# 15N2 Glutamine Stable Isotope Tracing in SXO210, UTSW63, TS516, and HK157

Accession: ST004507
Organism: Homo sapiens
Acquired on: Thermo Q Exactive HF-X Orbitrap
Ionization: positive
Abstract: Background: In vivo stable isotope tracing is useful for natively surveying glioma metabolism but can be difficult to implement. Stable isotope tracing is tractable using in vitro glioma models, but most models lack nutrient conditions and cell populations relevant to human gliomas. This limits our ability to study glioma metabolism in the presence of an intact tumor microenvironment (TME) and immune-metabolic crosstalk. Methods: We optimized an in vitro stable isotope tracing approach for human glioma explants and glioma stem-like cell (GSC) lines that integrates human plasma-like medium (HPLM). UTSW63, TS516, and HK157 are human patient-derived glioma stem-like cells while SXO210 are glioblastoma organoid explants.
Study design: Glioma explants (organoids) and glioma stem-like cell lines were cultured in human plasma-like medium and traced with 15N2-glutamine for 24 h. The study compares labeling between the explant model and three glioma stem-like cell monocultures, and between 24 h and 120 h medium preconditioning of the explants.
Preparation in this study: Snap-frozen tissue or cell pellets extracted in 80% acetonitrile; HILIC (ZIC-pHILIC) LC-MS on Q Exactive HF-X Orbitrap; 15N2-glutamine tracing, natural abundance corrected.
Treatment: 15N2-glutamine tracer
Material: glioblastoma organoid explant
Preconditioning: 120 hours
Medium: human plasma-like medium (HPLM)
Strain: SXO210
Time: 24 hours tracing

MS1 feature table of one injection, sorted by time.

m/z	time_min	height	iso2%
116.107	14.00	4.1e4	-
186.148	14.00	3.4e4	-
222.000	14.02	5.5e5	-
247.166	14.02	2.5e5	-
152.047	14.02	2.2e5	-
208.169	14.02	1.4e5	-
100.112	14.02	1.1e5	-
185.050	14.02	7.3e4	-
239.138	14.02	6.4e4	-
438.839	14.02	5.9e4	-
317.933	14.02	5.7e4	-
139.987	14.02	4.0e4	-
214.179	14.04	8.6e4	-
157.097	14.04	3.5e4	-
102.091	14.06	2.2e5	-
225.042	14.06	2.0e5	-
99.055	14.06	1.9e5	-
122.078	14.06	1.4e5	-
297.959	14.06	5.9e4	-
101.059	14.06	4.5e4	-
194.081	14.06	4.4e4	-
226.041	14.06	3.7e4	-
104.107	14.08	1.0e5	-
367.910	14.08	9.3e4	-
122.090	14.08	6.2e4	-
236.148	14.08	6.2e4	-
159.076	14.08	5.2e4	-
212.119	14.08	3.5e4	-
331.043	14.10	3.0e5	-
339.969	14.10	6.1e4	-
158.117	14.10	5.2e4	-
388.252	14.10	5.1e4	-
224.113	14.10	4.8e4	-
375.902	14.10	3.7e4	-
706.766	14.10	3.3e4	-
212.089	14.12	1.4e5	-
310.200	14.12	1.3e5	-
251.054	14.12	5.9e4	-
297.099	14.12	5.2e4	-
206.991	14.12	4.9e4	-
167.081	14.12	4.6e4	-
377.932	14.12	3.5e4	-
496.867	14.14	6.1e4	-
246.996	14.14	5.8e4	-
123.078	14.14	5.5e4	-
226.143	14.14	5.0e4	-
188.128	14.14	5.0e4	-
315.066	14.14	3.8e4	-
165.113	14.14	3.5e4	-
151.096	14.14	3.3e4	-
181.028	14.15	5.7e5	-
162.034	14.15	4.8e5	-
91.054	14.15	2.9e5	-
383.216	14.15	1.6e5	-
299.060	14.15	9.0e4	-
224.062	14.15	8.1e4	-
75.100	14.15	6.5e4	-
170.096	14.15	6.4e4	-
200.127	14.15	6.3e4	-
205.047	14.15	6.0e4	-
332.047	14.15	5.7e4	-
213.123	14.15	5.1e4	-
554.814	14.15	4.0e4	-
328.211	14.15	3.9e4	-
126.066	14.15	3.9e4	-
290.232	14.15	3.7e4	-
266.151	14.15	3.7e4	-
115.086	14.15	3.3e4	-
228.195	14.17	3.8e5	-
165.050	14.17	1.4e5	-
346.981	14.17	9.7e4	-
334.960	14.17	9.3e4	-
118.065	14.17	5.6e4	-
238.128	14.17	4.9e4	-
393.947	14.17	4.9e4	-
316.954	14.17	4.5e4	-
552.832	14.17	4.4e4	-
217.081	14.17	4.3e4	-
142.086	14.17	4.3e4	-
206.066	14.17	3.9e4	-
452.320	14.17	3.9e4	-
158.922	14.17	3.8e4	-
353.933	14.17	3.5e4	-
73.028	14.17	3.5e4	-
96.044	14.19	1.2e5	-
333.167	14.19	1.2e5	-
193.001	14.19	9.4e4	-
370.120	14.19	7.0e4	-
116.107	14.19	6.1e4	-
107.089	14.19	5.5e4	-
95.043	14.19	3.9e4	-
281.050	14.19	3.8e4	-
143.081	14.19	3.6e4	-
122.096	14.19	3.4e4	-
225.060	14.21	5.7e4	-
406.850	14.21	5.0e4	-
212.082	14.21	3.7e4	-
390.875	14.23	1.5e5	-
118.084	14.23	8.2e4	-
378.899	14.23	7.8e4	-
207.017	14.23	7.4e4	-
391.910	14.23	6.8e4	-
213.093	14.23	6.2e4	-
241.091	14.23	5.2e4	-
325.051	14.23	5.0e4	-
433.329	14.23	4.8e4	-
190.107	14.23	4.7e4	-
240.995	14.23	4.2e4	-
98.060	14.23	4.0e4	-
158.012	14.23	3.7e4	-
94.065	14.23	3.5e4	-
227.060	14.25	3.1e5	-
313.142	14.25	2.1e5	-
374.902	14.25	1.8e5	-
212.089	14.25	1.7e5	-
458.345	14.25	1.3e5	-
87.055	14.25	8.1e4	-
197.016	14.25	8.0e4	-
354.283	14.25	7.5e4	-
72.044	14.25	7.4e4	-
195.122	14.25	7.1e4	-
250.037	14.25	5.8e4	-
296.925	14.25	5.8e4	-
230.174	14.25	4.2e4	-
318.299	14.25	3.4e4	-
146.980	14.27	4.0e5	-
104.016	14.27	2.4e5	-
275.977	14.27	2.0e5	-
113.071	14.27	2.0e5	-
311.133	14.27	1.2e5	-
212.153	14.27	1.2e5	-
101.071	14.27	1.1e5	-
212.038	14.27	1.0e5	-
290.268	14.27	1.0e5	-
221.016	14.27	9.9e4	-
365.206	14.27	9.8e4	-
126.022	14.27	7.0e4	-
307.017	14.27	6.4e4	-
118.110	14.27	6.1e4	-
198.123	14.27	6.1e4	-
387.148	14.27	5.8e4	-
110.060	14.27	5.8e4	-
404.948	14.27	4.6e4	-
245.071	14.27	3.5e4	-
143.039	14.29	1.2e5	-
212.105	14.29	7.3e4	-
199.000	14.29	3.7e4	-
449.113	14.29	3.5e4	-
144.023	14.31	2.0e5	-
314.917	14.31	1.2e5	-
122.107	14.31	1.2e5	-
180.086	14.31	7.5e4	-
222.054	14.31	6.0e4	-
216.011	14.31	5.4e4	-
236.072	14.31	5.0e4	-
151.096	14.31	3.6e4	-
122.078	14.33	1.8e5	-
122.056	14.33	1.6e5	-
188.175	14.33	1.5e5	-
212.103	14.33	1.3e5	-
194.084	14.33	1.0e5	-
213.159	14.33	8.2e4	-
245.112	14.33	7.5e4	-
202.180	14.33	7.2e4	-
177.086	14.33	6.9e4	-
239.148	14.33	6.5e4	-
76.076	14.33	6.1e4	-
384.220	14.33	5.3e4	-
249.122	14.33	5.1e4	-
259.128	14.33	4.0e4	-
123.078	14.33	3.9e4	-
103.956	14.33	3.4e4	-
212.097	14.35	3.2e5	-
122.083	14.35	2.7e5	-
240.010	14.35	2.3e5	-
355.068	14.35	1.5e5	-
212.038	14.35	1.3e5	-
297.081	14.35	1.2e5	-
212.070	14.35	5.4e4	-
228.231	14.35	5.3e4	-
454.814	14.35	4.9e4	-
209.153	14.35	4.5e4	-
418.891	14.35	4.5e4	-
402.178	14.37	5.7e5	-
298.943	14.37	2.0e5	-
203.060	14.37	1.7e5	-
279.092	14.37	8.5e4	-
159.112	14.37	8.4e4	-
124.039	14.37	7.0e4	-
130.050	14.37	5.0e4	-
300.201	14.37	3.8e4	-
225.209	14.39	1.5e5	-
465.141	14.39	1.2e5	-
359.027	14.39	8.2e4	-
134.071	14.39	6.4e4	-
220.924	14.39	3.3e4	-
239.094	14.41	3.8e5	-
187.037	14.41	1.4e5	-
299.977	14.41	1.3e5	-
250.177	14.41	8.3e4	-
